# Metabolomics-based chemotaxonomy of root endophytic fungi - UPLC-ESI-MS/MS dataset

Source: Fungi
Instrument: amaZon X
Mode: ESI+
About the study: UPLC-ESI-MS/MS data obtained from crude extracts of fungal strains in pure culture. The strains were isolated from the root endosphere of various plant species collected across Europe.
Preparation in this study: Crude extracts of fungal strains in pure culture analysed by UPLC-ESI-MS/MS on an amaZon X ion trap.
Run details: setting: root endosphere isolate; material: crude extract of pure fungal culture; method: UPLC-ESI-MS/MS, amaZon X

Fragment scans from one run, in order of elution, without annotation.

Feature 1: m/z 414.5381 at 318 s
131.059:12 142.122:17 178.098:17 195.137:10 197.115:11 271.135:9 343.194:38 344.180:13 370.213:10 396.308:100 397.331:18 398.261:36 399.260:39 412.248:22

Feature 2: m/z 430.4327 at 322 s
126.159:1 191.108:2 267.162:1 288.231:1 394.314:4 398.283:2 400.243:2 410.274:8 411.278:7 412.287:100 413.247:22 413.398:5 414.295:11 428.279:13

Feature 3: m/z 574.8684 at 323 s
394.285:10 395.407:7 396.297:17 398.281:7 412.305:49 413.315:15 414.316:100 415.293:25 544.284:6 555.257:12 556.228:8 556.991:7 558.290:12 564.192:5

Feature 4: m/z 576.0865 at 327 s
252.095:2 377.123:2 378.307:2 396.336:7 398.334:3 412.309:4 414.304:100 415.329:20 416.356:2 556.105:8 557.108:6 558.303:6 559.252:3 574.319:11

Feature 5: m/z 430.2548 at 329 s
150.089:11 178.142:8 225.119:5 356.239:12 384.382:12 385.326:5 400.296:7 402.259:11 410.275:37 411.219:11 412.283:100 413.276:37 414.277:11 428.258:27

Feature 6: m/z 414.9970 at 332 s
159.138:14 171.102:17 255.056:18 293.991:11 325.241:12 343.169:26 360.213:12 368.197:20 370.274:100 371.290:36 395.181:16 396.297:42 398.343:83 399.298:29

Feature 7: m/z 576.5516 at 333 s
378.280:54 379.316:18 380.298:10 396.292:16 397.310:6 413.269:8 414.307:100 415.252:23 416.337:11 543.522:5 557.097:10 558.311:37 559.218:8 560.285:9

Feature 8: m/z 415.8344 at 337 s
145.115:5 169.047:4 236.107:4 343.347:4 354.358:4 370.279:29 371.050:4 371.285:7 385.328:5 396.258:16 397.131:8 398.269:8 399.249:5 414.303:100

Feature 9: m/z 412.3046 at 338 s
143.099:23 282.107:33 370.248:33 374.224:28 379.281:29 380.201:25 385.994:26 392.261:35 393.116:38 394.322:67 395.225:88 396.236:100 397.364:29 410.294:30

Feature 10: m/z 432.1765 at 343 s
126.157:22 157.086:28 159.095:16 183.069:30 195.072:17 209.091:49 221.094:15 251.162:94 269.183:73 412.241:100 413.251:22 414.306:48 415.305:23 430.258:18

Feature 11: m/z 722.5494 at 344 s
394.269:30 398.377:25 412.305:25 414.347:98 560.325:23 561.391:15 574.300:17 576.342:82 577.292:23 578.338:18 702.292:21 704.369:100 705.351:31 720.407:70

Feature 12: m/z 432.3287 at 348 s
209.065:9 236.096:10 251.154:18 269.130:31 358.190:10 376.227:9 384.289:14 394.246:13 395.186:14 412.258:100 413.345:31 414.407:29 415.123:11 430.288:93

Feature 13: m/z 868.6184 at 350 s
366.308:2 380.345:6 381.342:1 398.348:67 399.331:17 400.315:2 560.348:8 561.381:3 706.433:100 707.420:37 708.511:6 722.425:87 723.387:41 724.359:11

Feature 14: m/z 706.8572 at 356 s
366.315:1 367.324:2 380.335:6 381.292:2 382.338:2 384.240:1 398.308:38 399.375:16 400.338:2 560.326:100 561.378:36 562.400:7

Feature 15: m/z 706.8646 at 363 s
364.181:1 366.258:2 380.287:5 381.301:1 398.326:50 399.332:12 400.351:1 560.352:100 561.305:41 562.353:6 704.332:1

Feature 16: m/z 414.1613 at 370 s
157.106:17 159.155:9 169.074:13 195.096:12 209.061:20 223.176:10 251.126:27 269.154:13 382.310:50 383.244:15 394.258:19 396.296:100 397.287:43 412.314:27

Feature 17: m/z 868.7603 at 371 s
381.298:5 398.332:57 399.326:21 414.309:35 415.345:25 416.374:10 560.377:6 706.423:93 707.435:33 708.407:10 722.413:100 723.468:40 724.400:7 866.477:7

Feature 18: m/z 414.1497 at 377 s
126.137:2 157.128:2 173.045:2 183.115:2 199.079:2 207.062:2 209.130:2 267.143:9 340.197:3 382.295:2 396.262:31 397.291:25 398.240:6 412.300:100

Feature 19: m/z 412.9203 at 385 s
158.898:6 206.998:6 251.126:8 267.150:7 269.108:6 349.178:5 352.222:6 382.243:9 384.341:6 393.316:23 394.291:27 395.236:19 396.268:100 397.273:26

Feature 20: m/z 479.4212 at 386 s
380.337:100 381.340:36 382.314:8 398.312:48 399.352:21 400.276:5 419.283:65 420.288:22 423.287:7 459.245:12 460.230:12 461.192:10 462.174:9 463.172:9

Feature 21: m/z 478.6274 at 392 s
380.318:100 381.271:26 382.251:3 398.300:51 399.302:16 400.319:2

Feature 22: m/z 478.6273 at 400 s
380.313:100 381.332:26 382.350:6 398.316:52 399.323:16 400.312:3 419.147:1 459.274:1

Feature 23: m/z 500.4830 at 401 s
379.300:3 380.298:100 381.289:31 438.208:2 440.338:4 454.112:3 455.166:3 456.144:11 466.249:2 480.242:3 481.210:21 482.250:9 483.208:8 484.186:5

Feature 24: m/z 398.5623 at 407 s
130.148:20 145.087:24 147.032:29 155.064:22 157.073:38 159.025:25 167.054:23 171.113:32 225.234:25 253.167:59 327.300:100 328.312:24 380.173:22 383.270:60

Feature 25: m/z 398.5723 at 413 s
116.994:27 143.063:17 157.044:78 159.043:34 161.056:16 197.126:30 225.084:27 253.174:100 254.166:22 260.235:26 327.226:34 328.214:16 382.281:32 383.246:55

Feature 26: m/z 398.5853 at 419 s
131.035:18 133.147:22 145.054:36 157.054:82 159.123:40 169.024:20 197.111:24 211.178:20 253.224:48 327.321:100 328.238:14 380.286:15 382.291:46 383.261:60

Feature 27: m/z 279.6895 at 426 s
125.111:90 148.920:27 151.168:40 153.049:73 154.992:70 155.126:33 167.103:72 177.201:30 191.094:100 207.072:27 219.039:41 221.099:32 247.011:31 261.056:26

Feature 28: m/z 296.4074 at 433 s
109.115:40 137.136:21 149.141:17 153.046:18 155.073:43 167.077:18 175.104:17 189.059:29 193.038:64 207.105:59 217.170:25 245.071:22 263.084:61 279.144:100

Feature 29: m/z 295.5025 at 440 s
109.103:43 135.127:42 137.067:36 149.133:44 151.139:29 179.143:38 189.151:51 193.048:65 203.068:31 207.217:83 217.130:62 245.161:46 263.094:100 277.160:33

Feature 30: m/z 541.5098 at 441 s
396.268:22 397.306:5 398.329:13 426.313:3 440.405:3 462.199:3 482.286:3 495.335:100 496.337:29 497.285:7 522.185:5 523.258:5 524.233:8 525.193:4

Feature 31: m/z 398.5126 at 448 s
126.137:32 131.036:27 157.124:41 159.120:27 253.193:58 297.134:36 328.245:27 363.193:34 378.175:22 379.148:82 380.242:61 381.298:83 383.285:57 396.257:100

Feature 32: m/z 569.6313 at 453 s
353.153:13 354.151:2 355.083:1 356.113:2 439.243:2 509.268:100 510.278:26 511.291:5

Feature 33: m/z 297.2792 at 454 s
125.091:14 131.097:11 149.128:17 153.072:18 155.014:16 167.019:18 173.105:14 177.073:33 191.052:49 201.156:12 205.105:14 209.059:20 219.138:17 279.147:100

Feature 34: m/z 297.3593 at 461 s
151.127:16 155.112:36 181.055:16 191.058:27 201.130:23 209.165:15 235.129:36 237.164:27 247.200:15 265.117:26 277.137:36 278.226:98 279.167:100 280.146:15

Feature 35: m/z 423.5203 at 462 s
317.129:8 335.202:15 353.189:10 359.217:8 361.233:12 362.202:8 363.207:23 377.151:8 387.224:27 388.232:10 395.268:11 404.252:8 405.236:100 406.231:27

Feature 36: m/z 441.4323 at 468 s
291.096:6 305.141:6 309.156:6 325.198:5 327.146:5 387.278:8 397.226:6 405.268:29 406.217:15 407.297:8 422.260:20 423.251:100 424.234:31 425.228:16

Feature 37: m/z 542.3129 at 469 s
238.044:3 298.034:31 299.046:20 358.054:17 359.012:3 378.175:3 422.185:45 423.183:41 424.145:5 480.268:8 481.247:7 482.148:100 483.140:30 523.231:3

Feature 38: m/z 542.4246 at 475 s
238.066:4 298.078:24 299.078:17 358.101:19 359.092:3 396.344:3 420.244:3 422.220:31 423.216:36 424.187:3 480.254:7 481.171:5 482.164:100 483.120:29

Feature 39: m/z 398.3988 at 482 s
131.130:11 159.160:14 253.172:13 265.170:16 267.214:44 294.139:11 318.197:42 327.292:11 336.217:100 337.215:49 378.213:35 379.277:27 380.266:16 396.279:20

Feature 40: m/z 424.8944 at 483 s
165.098:14 215.077:10 261.116:10 363.247:9 377.256:10 379.294:10 387.225:25 388.216:12 389.248:21 395.234:8 405.253:100 406.222:40 407.226:58 408.252:10

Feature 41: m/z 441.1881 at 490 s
165.166:6 215.149:7 335.153:8 353.120:7 379.227:6 393.211:8 396.311:12 403.233:20 404.192:6 405.254:20 421.252:63 422.202:18 423.239:100 424.279:27

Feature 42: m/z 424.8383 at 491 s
223.094:10 277.129:12 283.123:10 295.158:43 337.181:13 351.118:17 369.107:30 387.236:13 388.168:11 389.171:16 404.173:12 405.248:100 406.247:34 407.254:71

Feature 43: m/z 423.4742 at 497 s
195.130:11 283.158:10 291.133:14 307.162:11 323.181:16 353.197:10 362.192:11 363.164:14 377.277:16 387.155:20 388.231:13 405.224:100 406.233:25 407.242:28

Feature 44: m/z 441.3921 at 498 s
207.089:19 387.180:10 395.234:10 396.236:13 397.188:9 403.295:8 404.248:10 405.222:48 406.234:12 413.248:11 422.254:32 423.261:100 424.275:25 425.249:15

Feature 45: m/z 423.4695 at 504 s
235.099:7 237.048:12 238.091:7 255.133:19 275.166:8 335.111:7 362.212:34 363.181:13 387.218:23 388.259:16 404.226:7 405.240:100 406.245:27 407.255:12

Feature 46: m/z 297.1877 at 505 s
109.052:12 137.034:10 145.020:9 149.142:12 155.090:10 169.038:72 184.079:10 197.093:10 207.047:15 235.233:19 259.222:10 277.183:100 278.167:27 279.173:19

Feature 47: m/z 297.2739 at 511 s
107.143:34 111.061:33 121.110:49 123.108:38 125.086:43 135.066:38 141.056:51 149.089:48 163.130:24 167.029:26 173.142:28 181.098:29 184.028:100 237.109:28

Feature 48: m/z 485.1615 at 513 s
252.239:13 341.158:14 405.295:17 407.261:11 423.224:17 424.305:19 425.259:22 439.240:12 448.242:11 450.102:12 465.256:100 466.272:73 467.221:50 468.238:21

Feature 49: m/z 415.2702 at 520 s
119.073:100 120.080:7 127.036:10 133.050:17 151.014:4 247.044:5 259.007:5 277.070:14 279.121:4 287.165:3 295.049:37 295.968:3 396.269:3 397.145:14

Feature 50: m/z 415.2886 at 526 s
117.051:8 119.090:100 133.099:12 259.063:7 277.085:12 294.868:7 295.065:20 335.283:6 355.142:11 395.291:62 396.295:22 397.217:35 397.871:6 398.326:7

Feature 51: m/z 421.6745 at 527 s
164.061:11 318.239:14 324.356:10 360.296:12 361.210:100 362.170:18 363.212:11 374.305:11 377.244:10 387.264:8 402.198:9 403.212:27 404.225:11 405.242:25

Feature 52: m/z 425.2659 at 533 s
173.072:14 243.145:7 297.195:6 299.181:5 337.167:7 355.165:6 379.274:12 381.249:8 387.257:5 389.227:13 405.280:23 406.213:8 407.266:100 408.268:22

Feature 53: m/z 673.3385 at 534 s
318.232:40 348.182:73 377.183:52 378.359:34 401.170:39 465.196:36 601.234:40 637.280:35 638.298:42 653.251:68 654.230:95 655.106:47 655.334:100 656.281:74

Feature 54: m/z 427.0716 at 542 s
159.091:1 173.099:27 174.122:14 175.140:2 243.193:4 244.176:4 245.167:100 246.166:15 297.196:6 356.252:1 379.312:3 389.236:2 407.280:7 408.230:2

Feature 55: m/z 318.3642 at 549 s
150.820:5 201.084:4 209.209:4 211.138:4 247.105:4 257.074:5 270.215:11 272.210:6 282.239:68 299.101:12 300.238:100 301.085:9 301.297:5 306.147:4

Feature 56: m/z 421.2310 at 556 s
248.032:2 343.184:1 351.050:1 359.231:48 360.220:11 361.204:100 362.188:22 363.257:2 375.276:1 377.203:1 385.192:1 401.186:1 403.199:5 404.294:2

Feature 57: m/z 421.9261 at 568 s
165.134:5 281.098:2 299.118:1 335.127:1 336.144:2 353.176:2 359.214:1 361.187:100 362.205:25 363.174:3 377.263:2 387.202:4 403.194:3 405.241:11

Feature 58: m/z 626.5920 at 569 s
280.120:2 280.989:1 299.063:1 300.042:2 301.045:1 340.049:6 341.081:4 505.294:4 506.271:100 507.263:62 508.269:11 566.116:4 566.372:2 567.241:3

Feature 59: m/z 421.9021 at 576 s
165.153:4 281.086:5 317.181:4 335.192:10 359.201:5 360.225:30 361.218:100 362.213:26 377.180:5 379.093:5 387.291:5 403.189:11 404.265:11 405.254:35

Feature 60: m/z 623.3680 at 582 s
369.109:45 423.183:100 477.214:31 478.224:15 495.217:35 496.188:10 551.185:56 552.159:33 562.362:13 569.180:50 570.145:11 587.343:10 596.147:10 605.167:20

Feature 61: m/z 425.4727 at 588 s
283.199:3 291.189:4 295.180:4 309.188:7 337.171:11 361.304:12 362.267:5 379.289:11 380.245:3 389.247:100 390.232:32 391.286:5 407.273:62 408.257:16

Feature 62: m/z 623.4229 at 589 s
263.014:4 299.098:4 349.104:32 419.152:19 469.142:17 477.264:3 495.234:3 551.210:4 563.220:4 569.115:5 604.393:5 605.301:5 606.186:4 621.359:100

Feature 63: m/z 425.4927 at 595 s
217.127:4 283.199:5 309.171:7 337.155:9 361.257:17 362.294:6 379.300:16 389.245:100 390.250:32 391.280:5 396.293:13 407.270:74 408.241:17 409.264:5

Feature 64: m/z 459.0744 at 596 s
190.111:2 233.179:10 234.214:5 259.132:7 261.173:100 262.175:15 329.172:10 330.100:2 396.261:6 397.294:3 425.241:3 426.312:4 440.245:3 441.203:4

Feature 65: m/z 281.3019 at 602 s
109.106:34 123.132:33 124.992:38 135.084:12 137.068:14 151.075:21 153.031:21 155.111:11 167.010:26 168.068:100 169.180:14 195.044:16 205.081:16 249.024:11

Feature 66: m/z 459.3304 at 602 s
233.228:12 259.197:14 261.189:83 262.168:20 305.079:11 401.284:26 413.326:13 423.218:45 424.231:21 439.304:12 440.255:17 441.271:81 442.307:100 443.320:17

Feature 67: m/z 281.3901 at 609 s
108.991:30 123.051:26 135.053:26 136.053:62 167.998:100 169.015:67 191.053:28 205.062:51 205.244:42 209.075:58 219.098:29 234.147:25 239.181:26 262.086:36

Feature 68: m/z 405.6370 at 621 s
157.115:5 283.288:7 285.338:7 291.159:4 319.295:4 345.189:100 346.168:18 347.149:3 377.235:5 379.207:3 386.323:5 387.228:15 388.177:4 389.318:5

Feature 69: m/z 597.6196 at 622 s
169.044:100 169.947:9 317.190:13 318.200:10 337.117:10 339.040:9 340.104:11 525.421:9 537.134:10 538.036:10 561.256:14 578.201:13 579.243:19 581.247:11

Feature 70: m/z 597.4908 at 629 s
169.052:37 454.293:14 466.370:15 467.288:13 498.115:13 505.161:15 533.263:20 536.300:32 537.313:25 538.326:18 539.245:15 578.273:84 579.298:100 580.246:65

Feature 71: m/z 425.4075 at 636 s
243.127:8 245.159:8 283.153:7 291.195:10 319.158:10 337.106:13 355.151:14 356.202:7 389.258:37 390.219:12 406.253:19 407.242:100 408.241:26 409.294:11

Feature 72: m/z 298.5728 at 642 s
198.990:21 215.018:8 223.148:6 261.115:22 262.089:66 279.232:100

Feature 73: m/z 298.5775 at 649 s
121.147:7 148.994:5 158.116:7 186.991:7 200.927:5 223.209:5 241.209:12 243.116:12 261.288:12 268.334:6 269.287:18 278.866:12 279.176:100 281.146:10

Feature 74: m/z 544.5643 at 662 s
171.109:3 173.078:3 175.124:12 195.137:5 213.066:3 215.087:3 251.214:5 269.145:7 377.294:100 378.312:20 393.363:18 394.282:4 411.294:19 412.312:7

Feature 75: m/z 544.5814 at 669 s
173.080:8 175.143:13 187.084:7 267.127:8 269.245:6 377.296:100 378.320:25 379.302:9 393.315:25 411.297:18 499.198:6 509.153:6 525.252:9 526.147:9

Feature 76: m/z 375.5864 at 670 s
157.080:90 159.119:100 197.114:62 209.085:40 211.100:58 223.104:49 225.158:68 249.085:83 250.102:55 251.113:41 291.212:77 305.211:54 315.166:49 359.295:33

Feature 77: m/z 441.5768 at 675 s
253.106:24 281.162:34 283.201:24 293.183:12 295.144:21 299.111:17 309.162:17 311.162:100 312.159:19 339.151:51 395.248:19 397.255:12 423.251:32 424.273:20

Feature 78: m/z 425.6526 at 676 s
215.144:10 281.118:8 285.146:9 299.140:9 309.165:10 337.182:15 365.150:10 379.215:13 381.251:12 389.272:8 406.325:8 407.247:100 408.252:32 409.274:57

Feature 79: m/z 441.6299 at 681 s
187.065:57 188.025:9 257.217:15 258.173:8 259.152:100 260.160:22 271.179:7 311.160:34 312.207:8 405.253:8 407.238:16 423.238:23 424.267:8 425.260:44

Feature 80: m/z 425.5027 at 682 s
299.148:9 301.218:8 309.149:12 319.212:8 337.168:18 355.136:9 365.217:13 379.274:18 389.261:22 390.287:8 407.277:100 408.237:35 409.268:15 411.277:9

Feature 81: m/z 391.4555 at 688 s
163.160:46 225.165:17 227.091:44 241.124:12 261.106:14 275.189:18 279.130:11 281.166:10 289.183:17 293.186:16 303.176:38 321.157:62 373.246:100 374.249:17

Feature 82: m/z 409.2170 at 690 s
177.149:15 213.153:11 231.151:12 281.190:20 289.198:11 303.192:16 321.229:22 339.188:13 373.261:33 381.293:14 389.271:37 390.255:12 391.273:100 392.266:22

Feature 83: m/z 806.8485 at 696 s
266.089:10 267.026:2 284.097:5 384.116:85 385.168:17 386.245:5 402.131:5 545.188:36 546.211:13 547.157:2 563.182:2 645.263:100 646.247:31 647.292:5

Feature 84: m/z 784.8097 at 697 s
234.123:9 244.117:47 245.100:8 262.106:100 263.115:11 362.175:13 363.162:3 495.203:7 523.207:26 524.192:4 541.151:13 623.239:12 624.208:4 756.365:6

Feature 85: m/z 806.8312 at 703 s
266.107:13 267.081:2 284.124:4 384.162:84 385.114:24 386.166:2 402.115:6 545.215:40 546.232:9 563.190:2 645.254:100 646.253:34 647.281:7 678.150:1

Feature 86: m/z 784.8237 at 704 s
234.059:13 244.086:42 245.115:5 262.097:100 263.063:10 362.094:11 495.192:14 523.237:25 524.157:8 540.776:4 541.140:17 542.210:4 623.200:10 756.215:8

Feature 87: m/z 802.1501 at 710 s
244.108:2 541.223:1 542.252:1 783.776:1 784.374:100 784.839:2 785.300:47 786.355:4

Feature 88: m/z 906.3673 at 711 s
291.991:40 436.157:54 481.299:60 496.960:48 522.748:51 557.107:47 577.241:40 618.857:100 621.366:51 646.334:40 690.928:48 784.315:83 785.427:57 805.428:47

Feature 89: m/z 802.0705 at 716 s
541.087:2 542.228:2 784.379:100 785.290:46 786.318:1

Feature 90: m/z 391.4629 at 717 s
201.128:45 227.135:13 247.079:10 253.111:15 267.068:9 279.159:12 303.221:12 307.093:8 309.144:11 321.155:23 322.134:10 373.258:100 374.268:29 375.325:11

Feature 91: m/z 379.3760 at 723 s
145.133:37 147.157:16 159.179:17 185.165:18 199.111:25 213.115:28 239.150:20 253.165:100 255.220:18 271.189:16 281.193:20 283.200:22 295.217:85 309.232:79
